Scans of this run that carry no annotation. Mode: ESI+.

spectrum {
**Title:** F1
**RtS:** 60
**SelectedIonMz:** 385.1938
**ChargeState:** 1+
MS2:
83.0485, 882
89.0592, 850
101.0587, 192
105.0671, 411
109.0631, 434
123.0827, 280
130.0844, 115
133.0843, 364
151.0310, 420
152.0343, 106
177.1117, 999
192.1082, 173
243.0642, 275
274.1309, 100
323.2034, 134
339.8368, 102
343.1741, 225
385.1950, 571
}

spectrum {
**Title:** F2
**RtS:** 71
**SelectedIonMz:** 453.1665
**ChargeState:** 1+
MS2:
53.0395, 546
82.0655, 390
83.0836, 612
91.0530, 999
119.0842, 469
133.0637, 523
}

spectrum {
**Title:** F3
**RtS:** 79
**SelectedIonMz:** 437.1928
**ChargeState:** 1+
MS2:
75.0444, 129
89.0587, 75
122.0306, 309
250.0596, 92
251.1816, 59
264.1647, 60
303.1151, 237
303.7941, 142
304.1200, 109
331.2140, 77
371.2485, 114
437.1886, 999
}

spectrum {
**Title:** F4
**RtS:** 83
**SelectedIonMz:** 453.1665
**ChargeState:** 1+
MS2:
75.0267, 144
104.1069, 999
105.1101, 155
181.8832, 90
283.1741, 67
313.2289, 30
387.2117, 96
412.1561, 221
438.3380, 98
453.1658, 394
}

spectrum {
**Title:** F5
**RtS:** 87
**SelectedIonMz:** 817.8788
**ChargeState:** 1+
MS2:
100.1116, 71
120.0783, 61
296.1975, 49
697.8038, 36
723.9000, 32
733.8343, 40
736.8885, 30
744.3224, 64
747.2135, 28
766.3570, 90
767.3718, 90
769.8080, 46
782.3478, 37
782.3861, 53
789.3437, 115
792.8887, 29
804.5942, 32
817.8810, 999
}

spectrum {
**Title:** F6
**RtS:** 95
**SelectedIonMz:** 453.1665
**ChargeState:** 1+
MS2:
89.0599, 456
355.1746, 366
368.1931, 294
438.7510, 38
453.1696, 999
}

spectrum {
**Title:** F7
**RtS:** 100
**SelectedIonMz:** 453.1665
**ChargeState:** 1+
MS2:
81.0736, 69
82.0718, 145
91.0241, 192
132.0510, 118
157.1193, 193
209.0035, 324
245.1198, 400
245.1647, 14
314.2691, 59
339.0482, 63
414.1960, 128
438.1615, 28
453.1629, 999
}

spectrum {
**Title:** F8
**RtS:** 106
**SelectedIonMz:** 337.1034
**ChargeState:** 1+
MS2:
127.0350, 141
151.1106, 181
151.1273, 31
216.0703, 122
235.8323, 156
273.2263, 64
289.7961, 123
337.1069, 999
}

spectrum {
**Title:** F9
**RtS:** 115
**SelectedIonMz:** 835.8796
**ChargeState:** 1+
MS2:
737.3397, 15
737.8427, 21
775.3498, 24
777.3580, 21
780.3121, 24
780.3502, 30
782.8500, 22
788.8718, 14
799.3425, 27
799.8270, 31
804.3987, 16
816.8575, 13
820.3463, 21
820.8749, 18
826.3805, 57
826.8688, 60
827.3683, 18
835.8798, 999
}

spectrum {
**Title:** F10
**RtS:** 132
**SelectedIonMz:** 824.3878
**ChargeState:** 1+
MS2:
73.0861, 11
426.1771, 63
576.2962, 21
590.3022, 17
684.8356, 27
733.3723, 24
734.8433, 65
752.8970, 71
774.3831, 65
782.3757, 11
784.3899, 46
790.3102, 12
795.3474, 32
804.4183, 13
815.8820, 29
816.3911, 36
816.8686, 14
824.3885, 999
}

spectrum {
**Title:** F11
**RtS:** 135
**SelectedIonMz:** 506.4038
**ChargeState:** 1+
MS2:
60.0808, 49
104.1060, 153
111.0817, 34
116.1052, 33
132.1012, 114
184.0724, 36
429.1716, 25
458.2675, 14
471.2668, 8
506.4055, 999
}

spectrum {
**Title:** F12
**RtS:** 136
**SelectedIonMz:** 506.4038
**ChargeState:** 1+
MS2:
99.1158, 31
104.1065, 273
116.1061, 42
132.1006, 39
153.0903, 36
165.1283, 41
254.0972, 31
279.1540, 10
488.2532, 7
498.3143, 14
506.4036, 999
}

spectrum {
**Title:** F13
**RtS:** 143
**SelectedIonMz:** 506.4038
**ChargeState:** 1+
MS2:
57.0313, 102
73.0267, 153
89.0583, 148
104.1058, 999
105.1033, 145
113.1321, 57
132.0994, 48
234.1324, 119
365.1219, 140
372.9016, 69
392.2040, 56
406.1226, 129
418.0960, 36
429.4410, 44
444.2875, 22
465.2414, 61
506.4043, 971
}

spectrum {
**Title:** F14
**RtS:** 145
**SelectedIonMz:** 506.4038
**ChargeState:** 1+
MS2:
57.0700, 83
73.0297, 15
83.0474, 101
98.0950, 102
104.1054, 79
116.1044, 137
429.1808, 15
447.2211, 66
449.2657, 15
463.4218, 40
465.2470, 16
506.4016, 999
}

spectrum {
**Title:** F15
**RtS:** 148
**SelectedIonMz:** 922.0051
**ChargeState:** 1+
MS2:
794.3970, 263
805.3450, 69
809.8499, 352
814.3044, 59
831.3699, 58
842.4795, 23
842.8073, 29
846.3922, 39
848.0480, 293
851.8617, 148
859.8350, 71
872.7856, 286
905.2344, 112
914.3421, 59
914.9411, 66
922.0083, 999
}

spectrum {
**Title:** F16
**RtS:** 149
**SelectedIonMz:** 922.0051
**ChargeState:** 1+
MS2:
57.0340, 613
72.0794, 594
93.0149, 630
141.0683, 298
189.1062, 169
229.9191, 370
248.9231, 222
321.9330, 351
332.1282, 446
414.1126, 191
470.1638, 182
523.9507, 179
529.2454, 207
625.2786, 255
677.9709, 495
692.3579, 166
789.9894, 391
922.0110, 999
}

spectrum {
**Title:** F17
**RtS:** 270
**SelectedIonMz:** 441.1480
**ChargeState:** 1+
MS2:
72.0800, 8
89.0587, 10
227.1298, 9
267.0284, 9
441.1472, 999
}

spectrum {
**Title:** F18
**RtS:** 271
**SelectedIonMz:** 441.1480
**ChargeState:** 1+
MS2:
215.1417, 8
441.1480, 999
}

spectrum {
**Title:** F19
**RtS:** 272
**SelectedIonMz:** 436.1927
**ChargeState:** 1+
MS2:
86.0949, 27
100.1117, 26
329.1140, 56
358.2376, 37
401.1554, 999
402.0353, 20
402.1559, 487
403.1537, 296
404.1539, 80
}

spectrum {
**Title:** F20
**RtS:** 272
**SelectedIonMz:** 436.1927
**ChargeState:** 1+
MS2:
71.0832, 38
73.0467, 246
98.0417, 999
99.0420, 119
126.0727, 566
127.0756, 85
156.0279, 40
172.0600, 145
215.9956, 56
241.0253, 38
264.0341, 69
304.0664, 173
306.0671, 41
313.0865, 68
356.1593, 43
373.7342, 43
401.1585, 69
403.1504, 37
}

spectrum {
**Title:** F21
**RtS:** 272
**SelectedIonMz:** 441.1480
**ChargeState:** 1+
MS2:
55.0554, 315
57.0683, 448
83.0471, 782
89.0643, 31
91.0529, 546
96.9941, 630
119.0613, 999
126.0355, 517
135.0796, 171
135.9894, 163
155.0870, 350
161.1309, 292
256.0804, 116
283.7588, 101
}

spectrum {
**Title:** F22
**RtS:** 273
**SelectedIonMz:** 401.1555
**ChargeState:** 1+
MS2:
73.0458, 81
98.0412, 179
99.0303, 12
126.0729, 350
127.0760, 85
128.0720, 22
133.0859, 30
172.0584, 14
200.0916, 75
260.0591, 23
304.0686, 36
305.0689, 13
306.0625, 18
313.0816, 18
332.0942, 24
373.1248, 21
375.2621, 15
401.1553, 999
}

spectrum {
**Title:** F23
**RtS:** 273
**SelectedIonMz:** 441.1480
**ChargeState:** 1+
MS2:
72.0823, 12
89.0587, 33
91.0735, 7
132.0876, 11
184.0722, 8
187.1406, 20
233.9899, 8
312.9153, 10
367.8015, 16
435.8514, 6
441.1473, 999
}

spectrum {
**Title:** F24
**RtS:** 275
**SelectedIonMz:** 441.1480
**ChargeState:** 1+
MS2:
72.0783, 16
133.0878, 17
155.0703, 9
169.1193, 37
265.2175, 5
315.1754, 7
412.7946, 33
413.3046, 14
418.1732, 9
441.1469, 999
}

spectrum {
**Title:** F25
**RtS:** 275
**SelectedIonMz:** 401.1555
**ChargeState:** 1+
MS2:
73.0454, 31
75.0261, 65
89.0585, 21
98.0409, 57
103.0380, 25
126.0731, 315
127.0717, 28
151.0707, 19
157.0466, 20
201.0985, 14
260.0556, 29
304.0714, 25
332.0988, 65
334.0919, 15
356.1513, 22
359.1038, 26
360.1111, 22
401.1549, 999
}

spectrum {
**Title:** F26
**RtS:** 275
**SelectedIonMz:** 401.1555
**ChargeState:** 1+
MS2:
73.0467, 707
74.0472, 68
75.0255, 50
98.0416, 999
99.0421, 282
110.0409, 89
126.0722, 337
173.0619, 107
200.0917, 103
207.0315, 215
208.0304, 130
232.0242, 51
233.0298, 50
265.0336, 73
286.0181, 56
304.0672, 319
305.0675, 95
306.0656, 71
}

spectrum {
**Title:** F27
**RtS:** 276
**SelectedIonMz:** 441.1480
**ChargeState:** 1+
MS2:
67.0531, 280
72.0798, 933
131.0837, 710
166.0778, 999
166.1074, 48
188.0235, 324
}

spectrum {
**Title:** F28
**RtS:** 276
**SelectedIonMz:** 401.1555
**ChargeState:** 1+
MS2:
73.0451, 59
89.0619, 18
98.0417, 72
110.0402, 19
126.0726, 332
127.0781, 26
200.0936, 47
205.1230, 26
218.0125, 43
304.0687, 22
305.0656, 60
332.0912, 18
359.1085, 73
360.1035, 20
373.1189, 21
383.1525, 18
392.7846, 46
401.1553, 999
}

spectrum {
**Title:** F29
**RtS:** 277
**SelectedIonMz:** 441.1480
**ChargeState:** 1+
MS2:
89.0595, 17
102.0623, 42
102.0800, 18
107.0503, 12
127.0378, 13
133.0987, 15
165.0948, 15
220.9698, 15
269.2264, 24
311.1965, 12
406.1567, 10
441.1475, 999
}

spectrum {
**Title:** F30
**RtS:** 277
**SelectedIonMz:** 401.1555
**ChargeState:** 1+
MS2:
73.0469, 479
98.0413, 999
99.0439, 68
126.0731, 63
172.0593, 154
184.0629, 57
193.0018, 46
200.0878, 44
207.0293, 77
232.0229, 74
234.0259, 49
248.0021, 45
262.0522, 53
264.0394, 114
265.0363, 46
289.0344, 62
304.0665, 278
305.0666, 68
}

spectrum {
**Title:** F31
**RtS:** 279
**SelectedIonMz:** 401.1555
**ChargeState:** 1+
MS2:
59.0310, 162
70.0096, 126
72.0048, 83
73.0461, 999
98.0411, 938
99.0416, 185
131.0316, 127
132.0316, 153
135.1031, 78
157.0284, 108
161.0643, 88
172.0602, 242
190.0144, 154
191.0004, 226
203.0385, 80
207.0306, 379
209.0400, 144
249.0043, 117
}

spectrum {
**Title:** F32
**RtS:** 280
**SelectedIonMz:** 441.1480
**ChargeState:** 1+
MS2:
89.0593, 64
109.1023, 29
133.0844, 43
153.1272, 28
179.1066, 20
225.1594, 27
230.1241, 12
315.1749, 30
326.1960, 53
403.1390, 15
441.1489, 999
}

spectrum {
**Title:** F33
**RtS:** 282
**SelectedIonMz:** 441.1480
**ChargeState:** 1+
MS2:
109.1003, 30
119.0844, 77
123.1190, 49
153.1243, 27
173.0956, 29
203.9846, 21
292.2279, 65
307.8340, 28
387.1194, 33
441.1488, 999
}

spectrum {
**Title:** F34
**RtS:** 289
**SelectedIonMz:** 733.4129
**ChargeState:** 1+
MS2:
105.1098, 26
241.9860, 14
288.1489, 19
313.7476, 28
401.2433, 22
471.2321, 16
552.9283, 8
569.6016, 9
595.5068, 19
600.3759, 6
654.4069, 19
663.9072, 7
698.4455, 27
729.9510, 11
733.4132, 999
}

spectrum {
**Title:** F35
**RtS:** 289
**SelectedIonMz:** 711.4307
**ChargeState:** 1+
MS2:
134.0998, 69
140.1067, 95
147.0626, 43
244.1320, 277
247.1410, 70
339.1893, 38
347.2293, 64
348.2314, 51
375.2266, 999
376.2293, 342
387.2482, 63
446.2653, 60
468.3004, 83
469.3120, 36
512.3445, 39
641.3956, 45
670.3713, 36
711.4323, 448
}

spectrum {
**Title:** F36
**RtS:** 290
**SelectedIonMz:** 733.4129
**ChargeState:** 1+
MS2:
164.0682, 20
184.0734, 22
254.1356, 14
288.1548, 12
329.3049, 27
401.2407, 35
483.2364, 9
502.2813, 16
553.4228, 9
599.3109, 15
600.3593, 15
611.3019, 11
632.7036, 12
644.9330, 22
733.4132, 999
}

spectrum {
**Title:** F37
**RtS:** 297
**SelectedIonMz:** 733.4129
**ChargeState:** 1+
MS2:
155.1053, 54
252.1182, 73
285.1142, 25
288.1554, 123
383.1455, 49
407.2752, 46
530.3517, 115
576.3682, 56
655.4206, 20
659.2911, 24
688.0653, 44
698.8124, 65
699.3635, 24
717.5327, 80
719.3716, 86
719.4932, 40
726.8748, 6
733.4130, 999
}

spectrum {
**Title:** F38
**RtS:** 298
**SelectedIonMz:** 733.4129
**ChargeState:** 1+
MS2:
64.9765, 18
89.0595, 75
133.0845, 52
250.1087, 53
261.8398, 146
501.2847, 6
506.2997, 30
572.3557, 89
607.2747, 15
611.3061, 19
625.3200, 84
673.4887, 46
684.4688, 14
709.9511, 19
733.4120, 999
}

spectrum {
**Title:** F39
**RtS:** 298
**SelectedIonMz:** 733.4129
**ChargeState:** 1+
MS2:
98.1054, 48
184.0724, 366
201.0866, 32
266.1142, 34
288.1569, 215
299.1711, 21
355.0829, 50
401.2388, 107
402.2394, 30
442.2074, 49
464.2895, 36
501.2963, 27
519.2454, 118
596.9154, 111
662.3781, 36
677.3651, 40
717.3607, 99
733.4148, 999
}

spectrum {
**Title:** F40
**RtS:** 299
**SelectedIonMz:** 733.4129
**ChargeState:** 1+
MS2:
117.0533, 151
184.0750, 146
252.2399, 25
263.1671, 53
289.1581, 41
439.7448, 73
501.3002, 19
532.3361, 46
590.3680, 187
599.1246, 45
651.3789, 25
673.3627, 34
702.4406, 56
733.4154, 999
}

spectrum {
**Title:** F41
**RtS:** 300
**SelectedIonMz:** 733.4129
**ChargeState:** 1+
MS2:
87.0988, 507
91.0672, 220
94.0758, 154
134.0956, 564
154.0809, 440
184.0746, 252
228.0291, 353
266.1181, 145
274.1267, 328
288.1600, 999
289.1590, 157
355.1556, 417
383.2220, 536
501.2879, 153
502.2947, 441
540.3513, 260
657.3552, 182
687.4018, 251
}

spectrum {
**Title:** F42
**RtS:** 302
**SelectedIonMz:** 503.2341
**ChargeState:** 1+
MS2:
89.0591, 81
103.0372, 32
126.0705, 25
133.0848, 86
134.0907, 24
226.1309, 100
243.1503, 46
296.1739, 36
323.1159, 33
344.1350, 35
436.1807, 24
454.1816, 999
454.7995, 21
455.1842, 879
455.2296, 25
456.1838, 345
457.1823, 88
486.3432, 57
}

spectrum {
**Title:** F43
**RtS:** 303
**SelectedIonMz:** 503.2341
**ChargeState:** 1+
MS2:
126.0714, 38
133.0874, 29
254.1184, 20
258.1355, 21
332.0526, 40
454.1817, 999
455.1830, 444
456.1803, 300
457.1823, 108
}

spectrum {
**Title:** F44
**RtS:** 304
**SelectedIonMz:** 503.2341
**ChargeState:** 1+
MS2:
70.0114, 70
73.0481, 81
98.0414, 999
99.0434, 70
111.0455, 46
123.0348, 69
126.0734, 54
131.0338, 53
172.0590, 52
231.0230, 40
248.0045, 86
258.0642, 67
264.0366, 111
288.0341, 158
289.0559, 52
290.0329, 51
329.0617, 78
330.0804, 39
}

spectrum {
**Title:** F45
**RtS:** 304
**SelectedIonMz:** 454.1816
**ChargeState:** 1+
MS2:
98.0438, 80
100.0393, 40
105.0683, 22
118.0852, 37
126.0733, 227
172.0640, 38
175.0722, 31
200.0927, 76
227.1316, 101
257.0231, 69
283.1741, 29
289.0510, 24
315.1556, 55
315.2309, 39
330.0739, 33
357.0895, 43
437.7851, 43
454.1828, 999
}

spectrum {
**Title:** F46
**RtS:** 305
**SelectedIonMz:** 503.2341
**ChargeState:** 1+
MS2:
90.0625, 29
126.0717, 52
127.1458, 20
131.0667, 29
133.0844, 78
155.1049, 43
369.8090, 39
429.7251, 23
454.1254, 29
454.1806, 999
454.7776, 25
455.1816, 526
456.1789, 259
457.1841, 114
463.3642, 40
489.3591, 20
}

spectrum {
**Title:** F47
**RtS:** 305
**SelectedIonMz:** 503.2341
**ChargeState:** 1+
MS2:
58.0748, 57
98.0415, 638
126.0724, 999
133.0844, 69
149.0938, 106
155.0867, 69
200.0931, 124
261.0632, 55
265.0361, 68
316.0643, 106
318.0819, 75
329.0581, 200
332.0757, 66
357.0906, 123
368.6940, 62
426.1486, 73
454.1846, 159
455.1820, 242
}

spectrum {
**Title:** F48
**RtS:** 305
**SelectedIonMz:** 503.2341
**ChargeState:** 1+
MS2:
67.0532, 128
69.0698, 85
71.0308, 195
73.0475, 477
98.0418, 999
99.0411, 231
126.0746, 177
169.0913, 174
172.0596, 218
192.0123, 185
232.0271, 424
234.0204, 77
288.0387, 253
289.0038, 75
289.0334, 126
314.0430, 75
315.0464, 167
342.0643, 89
}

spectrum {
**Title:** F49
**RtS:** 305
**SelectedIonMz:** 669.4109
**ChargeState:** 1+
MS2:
134.0678, 93
159.0901, 135
175.1373, 42
261.1416, 106
273.1479, 69
294.9527, 41
302.1509, 52
331.1842, 38
382.2088, 559
383.2142, 170
384.2209, 68
422.9978, 33
465.2938, 77
515.2738, 32
517.3116, 67
617.3526, 58
642.0280, 41
669.4094, 999
}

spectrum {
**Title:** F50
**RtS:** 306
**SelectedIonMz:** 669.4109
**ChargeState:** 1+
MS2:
134.0679, 999
147.0399, 182
177.0867, 746
231.1334, 265
243.1026, 209
252.1403, 186
257.1427, 293
273.1478, 658
275.1332, 416
311.1598, 383
355.1894, 194
367.1862, 218
383.2227, 238
416.2650, 315
423.2488, 363
516.3166, 392
525.2866, 244
669.4183, 312
}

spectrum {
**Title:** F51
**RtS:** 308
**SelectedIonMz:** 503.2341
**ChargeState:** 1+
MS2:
73.0475, 120
86.0951, 110
87.0456, 109
98.0412, 999
104.1059, 173
116.1038, 325
126.0711, 478
156.0292, 122
184.0962, 99
185.0575, 116
195.1148, 221
218.0103, 83
247.0075, 86
264.0318, 473
265.0450, 84
266.0389, 91
289.0340, 300
329.0593, 215
}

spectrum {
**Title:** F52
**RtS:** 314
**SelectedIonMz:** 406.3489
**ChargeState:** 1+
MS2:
89.0585, 125
126.0198, 121
146.1075, 71
158.9641, 76
164.0903, 57
210.1350, 67
254.1586, 136
272.2315, 96
273.8088, 12
406.3484, 999
}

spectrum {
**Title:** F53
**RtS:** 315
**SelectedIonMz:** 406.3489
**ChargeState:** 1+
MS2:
71.0481, 227
75.0247, 203
80.0506, 102
98.0412, 269
106.0648, 999
107.0771, 180
136.9296, 185
148.1100, 89
192.1171, 166
222.1292, 113
240.1198, 126
277.1842, 129
349.1762, 328
361.3116, 365
365.2058, 155
388.3355, 762
390.3460, 465
406.3492, 970
}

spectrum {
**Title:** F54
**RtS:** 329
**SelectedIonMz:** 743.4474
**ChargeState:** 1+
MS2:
133.0840, 25
186.0768, 43
270.1989, 24
326.1843, 50
353.2036, 130
365.2064, 54
381.1959, 29
396.2244, 999
396.2896, 105
397.2272, 500
398.2243, 34
399.2325, 47
440.2006, 25
504.2542, 156
532.2727, 43
554.2776, 98
743.4477, 709
}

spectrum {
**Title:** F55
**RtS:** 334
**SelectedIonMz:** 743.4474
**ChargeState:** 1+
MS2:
165.1642, 78
171.0773, 72
184.0724, 53
261.0851, 81
273.1426, 70
299.1608, 126
352.2010, 51
357.1422, 116
362.1382, 58
396.2264, 999
398.2326, 102
399.2345, 98
467.9160, 283
560.4305, 76
581.0983, 138
589.3485, 50
700.8236, 248
743.4458, 839
}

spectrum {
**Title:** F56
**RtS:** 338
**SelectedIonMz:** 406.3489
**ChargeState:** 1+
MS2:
133.0850, 105
149.0227, 82
173.0911, 24
181.0922, 60
250.1058, 20
266.1593, 30
289.2175, 39
300.2478, 22
378.3716, 41
389.3330, 33
391.3430, 24
399.8107, 21
406.3500, 999
}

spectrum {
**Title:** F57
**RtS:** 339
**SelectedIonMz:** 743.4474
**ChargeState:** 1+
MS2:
249.1598, 168
344.1919, 58
345.1948, 281
363.2296, 122
370.2101, 140
396.2265, 564
397.2370, 33
432.2677, 37
491.1039, 31
552.2921, 29
572.3407, 127
679.2930, 98
682.6636, 100
684.3984, 79
715.3575, 55
743.4433, 999
}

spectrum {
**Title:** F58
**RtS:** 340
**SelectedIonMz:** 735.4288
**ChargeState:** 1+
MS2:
125.0950, 9
133.0843, 9
176.0964, 8
301.2482, 11
361.2664, 29
427.1861, 8
482.2143, 8
506.7873, 11
597.5261, 7
697.4812, 26
699.3813, 10
706.4001, 5
735.4293, 999
}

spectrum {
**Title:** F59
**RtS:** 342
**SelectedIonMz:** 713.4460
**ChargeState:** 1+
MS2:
72.0789, 53
86.0957, 138
202.1529, 53
214.1428, 46
244.1332, 380
245.1353, 60
287.1721, 59
347.2303, 35
349.1857, 33
375.2274, 999
376.2314, 247
446.2641, 66
471.3248, 72
475.3067, 32
615.4895, 46
686.4641, 33
695.4216, 43
713.4469, 469
}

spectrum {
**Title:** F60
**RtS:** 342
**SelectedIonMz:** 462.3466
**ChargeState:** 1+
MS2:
69.0699, 58
111.1180, 33
121.0986, 50
125.0970, 33
133.0822, 51
167.1047, 25
177.1100, 6
177.8739, 5
195.0909, 26
233.1282, 28
240.2658, 27
241.2700, 57
315.2046, 53
354.2129, 34
385.2976, 21
447.3221, 15
462.3465, 999
}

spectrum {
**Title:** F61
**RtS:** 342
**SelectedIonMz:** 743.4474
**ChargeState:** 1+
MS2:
184.0710, 325
185.0742, 226
227.1424, 125
270.1932, 208
289.1345, 266
342.0192, 136
346.1268, 150
370.2098, 422
381.2025, 235
384.2067, 122
396.2250, 999
437.2529, 133
477.2360, 262
511.3123, 163
562.2185, 120
611.3296, 125
684.3528, 180
743.4519, 280
}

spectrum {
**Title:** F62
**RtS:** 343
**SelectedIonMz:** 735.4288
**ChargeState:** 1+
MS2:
111.1179, 46
133.0997, 59
134.0952, 84
154.0810, 89
155.0875, 44
185.0933, 51
185.1323, 44
244.1318, 80
244.1693, 46
290.1717, 208
373.1697, 44
403.2553, 149
410.2317, 46
503.3096, 158
504.3167, 39
555.2853, 56
611.2910, 68
735.4280, 999
}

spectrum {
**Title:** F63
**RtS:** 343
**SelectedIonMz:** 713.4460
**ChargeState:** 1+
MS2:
70.0640, 27
83.0855, 39
86.0954, 89
91.0539, 48
219.1200, 31
244.1324, 158
245.1338, 51
262.1422, 64
347.2333, 114
348.2363, 44
375.2267, 999
376.2307, 171
377.2289, 48
399.2854, 25
461.1658, 38
470.3266, 27
599.8514, 33
713.4429, 559
}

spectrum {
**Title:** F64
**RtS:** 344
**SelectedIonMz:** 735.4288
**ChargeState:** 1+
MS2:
73.0301, 29
133.0864, 50
184.0709, 34
244.1387, 6
274.1920, 18
319.2234, 26
391.1860, 9
446.2118, 17
503.3096, 9
587.2423, 10
635.9593, 15
735.4299, 999
}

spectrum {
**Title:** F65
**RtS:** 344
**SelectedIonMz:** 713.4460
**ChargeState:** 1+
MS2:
86.0969, 238
240.1900, 39
244.1317, 489
245.1376, 36
274.1500, 123
295.1656, 53
311.2332, 91
347.2269, 42
375.2268, 999
376.2282, 322
381.2764, 116
447.2675, 65
470.3231, 81
561.3204, 87
582.3519, 76
685.4538, 33
695.5528, 34
713.4465, 831
}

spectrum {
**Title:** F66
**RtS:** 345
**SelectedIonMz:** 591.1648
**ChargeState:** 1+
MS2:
81.0716, 129
89.0610, 226
122.1078, 472
174.0136, 581
184.0717, 212
292.1412, 999
292.1777, 94
359.1656, 356
359.2139, 337
372.2979, 281
413.2206, 41
}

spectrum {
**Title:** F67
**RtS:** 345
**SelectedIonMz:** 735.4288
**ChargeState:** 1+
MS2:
184.0725, 27
203.1763, 53
265.1616, 19
275.2754, 21
290.1717, 27
353.2144, 38
360.1762, 11
361.2656, 20
378.2739, 27
403.2573, 44
470.2387, 30
649.3851, 27
677.3703, 25
679.8423, 39
695.1784, 23
697.4969, 37
731.4446, 8
735.4312, 999
}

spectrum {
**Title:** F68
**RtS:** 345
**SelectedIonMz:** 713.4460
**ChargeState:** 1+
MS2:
86.0960, 111
100.1117, 47
244.1313, 115
279.1163, 61
348.2470, 66
375.2275, 999
376.2294, 117
377.2351, 95
391.2219, 48
411.2655, 103
424.3072, 62
446.2636, 111
470.3165, 49
471.3233, 121
575.4968, 117
655.4202, 36
685.4503, 83
713.4472, 311
}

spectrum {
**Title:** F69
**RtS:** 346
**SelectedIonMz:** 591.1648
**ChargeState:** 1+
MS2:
64.9765, 24
133.0874, 24
161.0861, 11
163.0764, 26
184.0725, 18
217.1545, 23
231.1399, 26
451.3020, 14
493.4272, 6
506.3318, 21
591.1644, 999
}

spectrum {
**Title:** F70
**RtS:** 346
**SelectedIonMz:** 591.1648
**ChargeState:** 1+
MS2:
59.9002, 10
85.1030, 34
89.0618, 9
151.1463, 62
167.0234, 19
194.0047, 13
269.1846, 49
279.1588, 27
303.1694, 34
358.1752, 30
391.1854, 18
447.2520, 19
505.1980, 12
531.2865, 31
591.1650, 999
}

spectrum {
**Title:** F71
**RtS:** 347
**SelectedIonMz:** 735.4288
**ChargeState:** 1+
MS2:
184.0695, 42
189.1306, 119
199.0418, 20
289.1531, 28
361.2758, 40
363.1833, 31
545.3472, 21
551.2883, 25
561.3773, 39
583.3451, 34
601.1085, 44
603.3276, 39
611.2985, 30
651.1060, 28
658.3686, 21
673.4090, 41
728.9865, 35
735.4287, 999
}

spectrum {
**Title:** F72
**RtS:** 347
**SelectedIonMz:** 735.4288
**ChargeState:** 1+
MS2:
73.0298, 95
129.0537, 80
134.0963, 68
184.0750, 293
290.1707, 141
301.1842, 45
321.1761, 110
324.1407, 52
335.1564, 72
363.1944, 66
396.2671, 155
403.2537, 90
444.2132, 55
503.3070, 128
570.3877, 44
611.3090, 46
653.3938, 128
735.4265, 999
}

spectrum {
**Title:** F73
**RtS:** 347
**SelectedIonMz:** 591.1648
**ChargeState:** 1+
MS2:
57.0335, 82
89.0578, 78
135.0785, 92
169.1064, 29
177.1100, 26
285.1834, 19
287.2128, 57
292.2336, 37
365.1523, 48
382.1147, 10
512.4222, 29
546.0542, 27
575.3197, 25
591.1640, 999
}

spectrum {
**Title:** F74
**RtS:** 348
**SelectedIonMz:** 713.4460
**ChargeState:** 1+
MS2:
99.0700, 216
132.1034, 52
168.0791, 193
214.1398, 297
244.1333, 309
263.1748, 158
347.2277, 99
348.2599, 44
359.2141, 100
375.2265, 999
376.2324, 428
383.1383, 62
401.1668, 49
437.2236, 55
446.2762, 51
500.3204, 80
653.4053, 110
713.4462, 561
}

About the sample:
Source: Tunicata
Instrument: 6545 Q-TOF LC/MS
Preparation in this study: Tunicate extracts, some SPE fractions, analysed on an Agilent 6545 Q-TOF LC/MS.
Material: tunicate
Method: Agilent 6545 Q-TOF LC/MS
Data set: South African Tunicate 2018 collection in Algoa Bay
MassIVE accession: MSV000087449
